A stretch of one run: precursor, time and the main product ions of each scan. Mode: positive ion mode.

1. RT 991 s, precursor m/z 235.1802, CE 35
BEGIN PEAKS
86.044; 100
166.112; 11
END PEAKS

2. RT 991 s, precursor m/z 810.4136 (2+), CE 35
BEGIN PEAKS
665.819; 7
666.508; 12
680.171; 54
680.949; 16
723.149; 13
736.694; 100
737.493; 29
788.263; 15
788.976; 6
793.594; 8
801.804; 24
802.480; 40
1065.461; 8
1066.419; 6
1164.444; 16
1165.473; 18
1221.551; 7
1222.541; 9
END PEAKS

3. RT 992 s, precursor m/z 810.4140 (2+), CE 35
BEGIN PEAKS
665.828; 8
666.590; 8
679.810; 26
680.511; 31
681.448; 4
722.663; 15
736.573; 100
737.507; 21
787.844; 8
788.530; 11
793.429; 9
801.770; 13
1065.438; 9
1164.528; 17
1165.471; 11
1221.542; 9
1222.592; 5
END PEAKS

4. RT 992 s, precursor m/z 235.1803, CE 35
BEGIN PEAKS
86.054; 100
87.050; 6
166.030; 11
END PEAKS

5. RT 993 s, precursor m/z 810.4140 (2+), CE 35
BEGIN PEAKS
666.079; 20
680.051; 77
681.126; 22
722.373; 11
723.116; 14
736.354; 92
737.071; 100
788.143; 28
789.184; 7
801.418; 8
802.026; 43
1065.428; 11
1066.468; 8
1164.529; 33
1165.569; 18
1166.562; 8
1221.476; 10
1222.532; 8
END PEAKS

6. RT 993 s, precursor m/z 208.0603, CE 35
BEGIN PEAKS
162.126; 20
189.983; 100
END PEAKS

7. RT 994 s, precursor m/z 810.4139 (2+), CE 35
BEGIN PEAKS
665.868; 14
666.529; 12
679.838; 38
680.524; 48
722.391; 15
723.158; 12
736.309; 85
737.065; 100
788.050; 24
793.109; 8
793.924; 6
801.751; 26
1065.479; 13
1066.437; 7
1164.416; 28
1165.419; 18
1221.498; 14
1222.545; 6
END PEAKS

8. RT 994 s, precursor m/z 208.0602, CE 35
BEGIN PEAKS
162.070; 24
189.973; 100
191.036; 10
END PEAKS

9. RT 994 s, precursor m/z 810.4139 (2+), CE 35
BEGIN PEAKS
665.863; 14
666.585; 13
680.208; 94
681.540; 10
722.680; 22
736.391; 100
737.053; 90
738.015; 11
788.094; 26
793.151; 10
801.790; 48
802.621; 11
1065.403; 14
1066.427; 9
1164.470; 32
1165.501; 22
1221.467; 11
1222.444; 9
END PEAKS

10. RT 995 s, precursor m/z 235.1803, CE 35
BEGIN PEAKS
86.049; 88
87.096; 41
151.020; 12
166.069; 100
END PEAKS

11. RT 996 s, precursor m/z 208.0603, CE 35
BEGIN PEAKS
162.085; 25
189.962; 100
191.027; 10
END PEAKS

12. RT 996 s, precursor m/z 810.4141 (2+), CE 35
BEGIN PEAKS
666.031; 13
680.079; 57
681.076; 8
722.773; 15
736.595; 100
737.571; 23
788.060; 16
793.685; 6
801.536; 7
802.162; 13
994.344; 4
1065.412; 9
1066.540; 5
1164.466; 21
1165.494; 10
1166.448; 4
1221.510; 8
1222.594; 5
END PEAKS

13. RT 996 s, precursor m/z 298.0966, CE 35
BEGIN PEAKS
136.047; 100
137.105; 6
162.954; 5
279.204; 5
END PEAKS

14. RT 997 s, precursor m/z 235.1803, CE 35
BEGIN PEAKS
86.078; 78
87.095; 43
151.059; 11
166.102; 100
END PEAKS

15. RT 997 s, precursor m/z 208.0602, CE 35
BEGIN PEAKS
162.107; 23
189.939; 100
191.083; 9
END PEAKS

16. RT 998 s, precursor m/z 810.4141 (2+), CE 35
BEGIN PEAKS
666.083; 13
679.821; 33
680.569; 27
722.654; 13
736.567; 100
737.519; 20
788.099; 15
793.211; 5
801.419; 4
802.030; 11
1065.406; 8
1066.466; 5
1164.490; 19
1165.502; 12
1166.573; 4
1221.489; 8
1222.513; 6
END PEAKS

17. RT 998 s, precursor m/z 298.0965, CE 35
BEGIN PEAKS
136.051; 100
137.095; 5
162.961; 5
279.181; 8
END PEAKS

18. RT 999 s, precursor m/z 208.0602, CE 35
BEGIN PEAKS
163.062; 18
191.002; 100
END PEAKS

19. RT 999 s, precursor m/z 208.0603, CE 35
BEGIN PEAKS
162.048; 24
189.997; 100
191.023; 8
END PEAKS

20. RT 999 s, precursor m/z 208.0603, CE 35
BEGIN PEAKS
162.082; 24
189.973; 100
190.981; 12
END PEAKS

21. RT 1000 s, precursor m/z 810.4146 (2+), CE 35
BEGIN PEAKS
666.101; 13
679.865; 29
680.669; 30
722.619; 14
736.620; 100
737.611; 20
787.833; 9
788.607; 8
793.252; 5
801.714; 12
994.399; 4
1065.423; 8
1066.443; 4
1164.485; 18
1165.462; 11
1221.511; 8
1222.447; 5
END PEAKS

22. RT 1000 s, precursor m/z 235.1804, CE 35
BEGIN PEAKS
86.047; 100
87.108; 52
151.023; 11
166.157; 94
END PEAKS

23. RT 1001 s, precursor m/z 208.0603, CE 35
BEGIN PEAKS
162.084; 23
190.020; 100
191.035; 8
END PEAKS

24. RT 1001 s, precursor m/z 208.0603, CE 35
BEGIN PEAKS
162.079; 25
189.996; 100
190.987; 11
END PEAKS

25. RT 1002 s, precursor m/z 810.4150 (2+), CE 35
BEGIN PEAKS
666.106; 11
680.079; 53
681.126; 8
722.571; 9
736.550; 100
737.528; 21
788.027; 13
789.023; 4
801.701; 12
1065.411; 8
1066.423; 5
1164.457; 19
1165.529; 13
1221.480; 7
1222.518; 4
END PEAKS

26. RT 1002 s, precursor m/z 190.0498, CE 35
BEGIN PEAKS
144.901; 6
148.189; 52
149.102; 25
163.087; 24
172.112; 100
173.122; 18
175.153; 5
180.797; 10
END PEAKS

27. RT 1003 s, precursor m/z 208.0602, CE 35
BEGIN PEAKS
162.073; 24
189.997; 100
191.060; 9
END PEAKS

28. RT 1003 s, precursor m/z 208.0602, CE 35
BEGIN PEAKS
162.061; 23
190.016; 100
191.001; 10
END PEAKS

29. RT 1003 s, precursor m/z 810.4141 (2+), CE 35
BEGIN PEAKS
665.886; 8
666.637; 7
679.844; 33
680.544; 34
722.431; 7
723.056; 7
736.539; 100
737.551; 22
787.787; 7
788.593; 10
793.353; 8
801.774; 14
1065.390; 8
1066.436; 5
1164.465; 21
1165.518; 11
1221.523; 6
1222.490; 5
END PEAKS

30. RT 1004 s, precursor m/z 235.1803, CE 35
BEGIN PEAKS
86.080; 100
87.077; 48
151.012; 13
166.068; 97
END PEAKS

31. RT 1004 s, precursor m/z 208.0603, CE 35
BEGIN PEAKS
162.068; 24
189.969; 100
191.025; 10
END PEAKS

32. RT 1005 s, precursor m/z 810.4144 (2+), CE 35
BEGIN PEAKS
666.107; 21
679.831; 44
680.494; 48
722.468; 12
723.158; 12
736.371; 100
737.065; 82
788.062; 23
793.057; 7
793.889; 6
801.757; 17
994.461; 8
1065.428; 12
1066.438; 6
1164.444; 29
1165.529; 17
1221.533; 13
1222.485; 7
END PEAKS

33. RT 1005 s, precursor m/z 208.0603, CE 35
BEGIN PEAKS
162.070; 24
189.958; 100
190.995; 11
END PEAKS

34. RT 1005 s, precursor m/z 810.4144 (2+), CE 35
BEGIN PEAKS
666.218; 13
680.194; 55
680.998; 16
723.127; 18
736.720; 100
737.483; 33
788.272; 14
788.999; 7
794.203; 6
801.926; 27
802.589; 43
1065.549; 7
1066.433; 8
1164.363; 14
1165.513; 23
1166.575; 6
1221.484; 5
1222.488; 11
END PEAKS

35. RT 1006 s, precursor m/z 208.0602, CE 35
BEGIN PEAKS
162.033; 24
189.976; 100
191.014; 10
END PEAKS

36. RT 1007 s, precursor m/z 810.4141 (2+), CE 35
BEGIN PEAKS
666.098; 18
680.061; 89
681.046; 12
722.612; 24
723.595; 6
727.898; 8
736.348; 100
737.078; 88
738.111; 8
788.176; 26
793.430; 6
801.747; 23
1065.391; 13
1066.431; 8
1164.445; 34
1165.456; 16
1221.484; 12
1222.508; 11
END PEAKS

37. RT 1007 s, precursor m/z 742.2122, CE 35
BEGIN PEAKS
311.134; 6
329.044; 13
458.049; 35
459.080; 5
467.054; 5
595.346; 11
596.032; 100
597.080; 22
604.111; 6
613.077; 6
620.134; 11
662.033; 5
688.028; 10
706.022; 26
707.082; 10
724.094; 11
END PEAKS

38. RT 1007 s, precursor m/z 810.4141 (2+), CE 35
BEGIN PEAKS
666.156; 15
680.133; 56
681.059; 8
722.682; 13
736.633; 100
737.515; 17
787.818; 6
788.588; 12
793.197; 6
801.881; 42
802.555; 19
994.461; 4
1065.422; 7
1066.420; 6
1164.438; 21
1165.498; 15
1221.559; 8
1222.520; 6
END PEAKS

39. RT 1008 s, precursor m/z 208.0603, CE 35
BEGIN PEAKS
162.045; 25
189.968; 100
191.009; 11
END PEAKS

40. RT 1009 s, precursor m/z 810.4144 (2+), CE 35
BEGIN PEAKS
665.848; 13
666.649; 12
680.078; 85
681.044; 20
722.575; 23
736.282; 100
736.922; 70
737.564; 30
788.083; 28
793.192; 10
801.724; 21
1065.414; 15
1066.471; 8
1164.450; 35
1165.447; 20
1166.529; 9
1221.544; 14
1222.544; 9
END PEAKS

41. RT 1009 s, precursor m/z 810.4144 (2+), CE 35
BEGIN PEAKS
665.846; 12
666.546; 12
679.816; 47
680.488; 50
722.617; 20
736.356; 100
737.062; 99
787.893; 18
788.534; 16
793.149; 9
801.843; 52
802.530; 12
1065.430; 18
1066.517; 11
1164.489; 31
1165.510; 21
1221.465; 12
1222.535; 11
END PEAKS

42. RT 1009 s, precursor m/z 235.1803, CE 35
BEGIN PEAKS
86.030; 88
87.051; 50
151.066; 14
166.078; 100
END PEAKS

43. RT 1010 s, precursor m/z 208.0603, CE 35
BEGIN PEAKS
162.084; 22
189.962; 100
190.996; 11
END PEAKS

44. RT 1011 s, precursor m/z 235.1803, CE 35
BEGIN PEAKS
86.039; 100
87.054; 7
166.210; 12
END PEAKS

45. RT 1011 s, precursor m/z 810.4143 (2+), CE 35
BEGIN PEAKS
666.201; 14
679.883; 24
680.542; 39
722.659; 12
736.672; 100
737.510; 19
788.206; 16
801.832; 37
802.504; 26
994.379; 4
1065.411; 7
1066.436; 6
1164.481; 18
1165.476; 16
1166.507; 4
1221.489; 8
1222.514; 6
END PEAKS

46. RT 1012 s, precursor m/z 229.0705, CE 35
BEGIN PEAKS
193.015; 44
210.963; 100
212.040; 6
END PEAKS

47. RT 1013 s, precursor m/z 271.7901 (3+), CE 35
BEGIN PEAKS
256.639; 100
END PEAKS

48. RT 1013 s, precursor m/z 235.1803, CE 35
BEGIN PEAKS
86.085; 98
87.092; 43
151.045; 13
166.048; 100
END PEAKS

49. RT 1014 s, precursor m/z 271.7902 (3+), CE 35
BEGIN PEAKS
256.657; 100
END PEAKS

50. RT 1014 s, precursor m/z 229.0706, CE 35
BEGIN PEAKS
193.014; 43
210.969; 100
211.969; 7
END PEAKS

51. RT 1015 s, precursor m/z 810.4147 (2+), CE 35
BEGIN PEAKS
666.128; 18
680.040; 76
681.012; 19
722.574; 21
736.330; 90
737.089; 100
788.116; 23
793.112; 8
794.048; 8
801.769; 23
994.434; 8
1065.396; 13
1066.480; 7
1164.424; 30
1165.519; 19
1166.574; 8
1221.485; 10
1222.462; 9
END PEAKS

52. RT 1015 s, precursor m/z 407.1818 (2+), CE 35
BEGIN PEAKS
165.095; 10
182.050; 6
384.386; 100
398.680; 13
632.112; 30
633.151; 7
END PEAKS

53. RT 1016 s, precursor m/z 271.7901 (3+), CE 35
BEGIN PEAKS
256.672; 100
END PEAKS

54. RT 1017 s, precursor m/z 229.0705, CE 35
BEGIN PEAKS
193.007; 41
210.986; 100
212.071; 4
END PEAKS

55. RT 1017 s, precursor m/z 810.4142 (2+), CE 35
BEGIN PEAKS
665.939; 8
666.579; 15
680.239; 64
681.081; 12
722.722; 16
736.472; 44
737.141; 100
788.522; 20
793.243; 5
802.226; 59
803.016; 9
1065.492; 10
1066.502; 9
1164.453; 15
1165.500; 25
1166.530; 7
1221.428; 5
1222.513; 12
END PEAKS

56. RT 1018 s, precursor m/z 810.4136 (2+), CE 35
BEGIN PEAKS
665.842; 11
666.469; 11
679.773; 44
680.547; 49
722.365; 10
723.135; 14
736.358; 100
737.106; 100
788.059; 26
789.118; 8
793.618; 8
801.815; 44
802.540; 9
1065.407; 13
1164.445; 31
1165.512; 19
1221.415; 12
1222.501; 9
END PEAKS

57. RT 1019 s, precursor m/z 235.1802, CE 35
BEGIN PEAKS
86.040; 100
87.048; 7
166.053; 17
END PEAKS

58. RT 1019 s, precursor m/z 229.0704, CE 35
BEGIN PEAKS
192.959; 35
210.968; 100
END PEAKS

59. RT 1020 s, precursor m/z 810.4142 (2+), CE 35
BEGIN PEAKS
666.069; 13
679.817; 33
680.650; 31
722.617; 12
736.607; 100
737.524; 21
787.861; 9
788.563; 9
793.295; 4
801.947; 34
1065.517; 8
1066.418; 5
1164.416; 21
1165.465; 11
1166.512; 4
1221.523; 7
1222.506; 6
END PEAKS

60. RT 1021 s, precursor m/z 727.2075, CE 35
BEGIN PEAKS
607.160; 10
619.129; 11
631.063; 7
643.151; 7
661.045; 17
673.137; 7
691.075; 22
709.081; 100
END PEAKS

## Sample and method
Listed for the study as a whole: Jatropha curcas, blank sample
Instrument: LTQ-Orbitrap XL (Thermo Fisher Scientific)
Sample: isolate: KDRI2022_SE15_JC0001; organism: Jatropha curcas; dev stage: stage 1 (female flower-buds)
Dataset: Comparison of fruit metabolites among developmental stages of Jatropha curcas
